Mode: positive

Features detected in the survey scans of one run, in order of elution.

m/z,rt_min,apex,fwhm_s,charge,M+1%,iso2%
512.516,15.45,3.7e1,12,-,-,-
549.521,15.45,2.7e1,5,-,-,-
887.528,15.45,2.7e1,4,-,-,-
140.995,15.46,7.3e1,18,-,-,-
576.547,15.46,4.9e1,7,1,55,-
648.635,15.46,4.1e1,3,-,-,-
314.281,15.46,3.9e1,6,-,-,-
662.657,15.46,3.4e1,8,-,-,-
586.532,15.46,2.9e1,3,-,-,-
765.462,15.46,2.8e1,3,-,-,-
631.597,15.46,2.6e1,7,-,-,-
554.562,15.47,4.7e1,6,-,-,-
731.433,15.47,3.4e1,7,-,-,-
567.564,15.47,2.8e1,4,-,-,-
637.649,15.47,2.6e1,7,-,-,-
482.475,15.47,2.3e1,6,-,-,-
589.543,15.47,2.1e1,8,-,-,-
636.636,15.47,4.4e1,3,-,-,-
600.546,15.47,3.4e1,4,-,-,-
619.588,15.47,2.8e1,4,-,-,-
546.505,15.47,2.7e1,3,-,-,-
607.592,15.47,2.7e1,4,-,-,-
453.784,15.47,2.5e1,10,-,-,-
684.638,15.47,2.5e1,4,-,-,-
601.423,15.47,2.3e1,3,-,-,-
642.583,15.48,3.0e1,8,-,-,-
724.458,15.48,2.9e1,3,-,-,-
531.264,15.48,2.5e1,6,-,-,-
338.343,15.48,2.5e1,3,-,-,-
536.522,15.49,6.4e1,5,-,-,-
592.577,15.49,5.5e1,18,-,-,-
540.554,15.49,5.1e1,6,-,-,-
165.993,15.49,3.8e1,3,-,-,-
560.524,15.49,3.7e1,3,-,-,-
664.659,15.49,3.2e1,3,-,-,-
605.586,15.49,2.9e1,3,-,-,-
621.609,15.49,2.8e1,13,-,-,-
656.611,15.49,2.3e1,5,-,-,-
528.546,15.49,2.1e1,5,-,-,-
715.180,15.49,2.0e1,3,-,-,-
